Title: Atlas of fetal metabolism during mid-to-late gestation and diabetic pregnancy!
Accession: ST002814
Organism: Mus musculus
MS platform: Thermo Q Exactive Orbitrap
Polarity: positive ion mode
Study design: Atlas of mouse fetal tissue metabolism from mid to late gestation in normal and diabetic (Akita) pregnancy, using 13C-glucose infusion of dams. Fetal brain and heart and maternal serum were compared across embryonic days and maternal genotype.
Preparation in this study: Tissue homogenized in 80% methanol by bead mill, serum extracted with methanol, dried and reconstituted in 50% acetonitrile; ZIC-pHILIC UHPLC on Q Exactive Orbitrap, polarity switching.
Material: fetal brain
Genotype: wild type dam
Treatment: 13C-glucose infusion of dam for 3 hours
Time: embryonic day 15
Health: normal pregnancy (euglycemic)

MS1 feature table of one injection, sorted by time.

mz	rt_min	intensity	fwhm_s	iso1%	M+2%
198.055	23.30	8.5e3	15	-	-
208.934	23.30	5.3e3	83	-	-
147.055	23.30	5.3e3	21	-	-
642.601	23.42	5.7e3	54	-	-
145.985	23.42	4.6e3	86	-	-
376.341	23.48	3.9e3	87	-	-
151.032	23.54	5.5e3	18	-	-
270.315	23.60	7.3e3	47	-	-
298.346	23.60	5.5e3	40	-	-
193.170	23.60	5.2e3	25	-	-
239.236	23.60	4.6e3	18	-	-
295.972	23.66	8.1e3	248	-	-
169.002	23.66	6.4e3	188	-	-
391.959	23.72	1.9e4	236	-	-
202.963	23.72	4.6e3	83	-	-
213.195	23.72	4.6e3	47	-	-
500.888	23.72	3.6e3	65	-	-
242.283	23.78	2.2e4	51	17	-
181.997	23.78	6.4e3	177	-	-
178.986	23.84	2.8e4	194	-	-
186.952	23.84	8.1e3	155	-	-
495.933	23.84	4.3e3	123	-	-
171.106	23.84	3.7e3	47	-	-
193.002	23.90	4.7e4	177	8	38
214.252	23.90	1.7e4	61	-	-
210.028	23.90	7.4e3	138	-	-
207.017	23.90	6.8e3	177	-	-
214.983	23.90	6.4e3	258	-	-
198.008	23.90	3.7e3	69	-	-
180.981	23.96	1.1e4	155	-	-
196.013	23.96	8.7e3	166	-	-
212.024	23.96	3.9e3	47	-	-
194.154	24.02	5.2e3	36	-	-
244.263	24.14	5.3e3	33	-	-
212.091	24.26	4.1e4	29	-	-
371.314	24.38	3.9e3	32	-	-
468.388	24.44	3.9e3	44	-	-
82.053	24.44	3.6e3	65	-	-
217.082	24.51	4.1e3	119	-	-
380.336	24.51	4.0e3	76	-	-
344.033	24.51	3.7e3	32	-	-
212.128	24.56	1.9e4	47	-	-
171.120	24.56	6.1e3	105	-	-
257.221	24.56	4.5e3	109	-	-
215.138	24.56	4.0e3	83	-	-
240.135	24.63	4.4e3	29	-	-
212.064	24.75	1.1e4	25	-	-
171.120	24.75	6.6e3	33	-	-
513.943	24.75	3.9e3	39	-	-
135.117	24.87	5.2e3	241	-	-
212.014	24.93	2.6e4	69	-	-
171.104	24.93	5.7e3	101	-	-
258.278	24.93	4.8e3	47	-	-
285.180	24.93	4.2e3	141	-	-
294.133	24.93	3.9e3	47	-	-
155.081	24.93	3.7e3	50	-	-
332.330	25.05	3.7e3	33	-	-
212.126	25.11	1.4e4	25	-	-
212.073	25.11	8.2e3	204	-	-
251.127	25.11	4.3e3	137	-	-
324.143	25.11	3.9e3	109	-	-
212.177	25.23	3.5e4	58	-	-
143.070	25.23	4.1e3	36	-	-
230.247	25.29	6.1e4	40	15	-
198.149	25.29	3.7e3	25	-	-
304.299	25.35	1.4e4	50	-	-
409.243	25.35	8.6e3	237	-	-
212.115	25.35	6.7e3	76	-	-
171.105	25.35	5.8e3	69	-	-
171.106	25.35	5.1e3	29	-	-
201.148	25.35	4.5e3	76	-	-
199.096	25.35	3.7e3	32	-	-
194.154	25.41	6.1e3	57	-	-
171.120	25.47	7.1e3	36	-	-
452.393	25.47	3.8e3	119	-	-
538.011	25.47	3.6e3	58	-	-
212.175	25.53	3.8e4	29	-	-
159.149	25.53	9.8e3	227	-	-
171.171	25.59	1.2e4	68	-	-
309.180	25.59	3.9e3	112	-	-
190.144	25.65	4.4e3	43	-	-
202.216	25.71	2.6e4	40	-	-
205.118	25.77	4.3e3	39	-	-
152.070	25.77	3.7e3	25	-	-
306.299	25.77	3.6e3	32	-	-
171.053	25.83	9.7e3	58	-	-
177.085	25.83	4.8e3	216	-	-
239.097	25.83	4.0e3	21	-	-
433.041	25.83	3.9e3	107	-	-
212.012	25.89	3.6e4	61	-	-
212.130	25.89	3.4e4	25	-	-
228.268	25.89	8.7e3	65	-	-
316.283	25.89	4.7e3	50	-	-
104.082	25.89	4.6e3	29	-	-
245.210	25.89	4.5e3	218	-	-
212.061	25.95	4.2e4	36	-	-
104.059	25.95	5.1e3	29	-	-
196.118	25.95	3.8e3	205	-	-
331.172	26.00	4.5e3	184	-	-
148.096	26.00	3.9e3	50	-	-
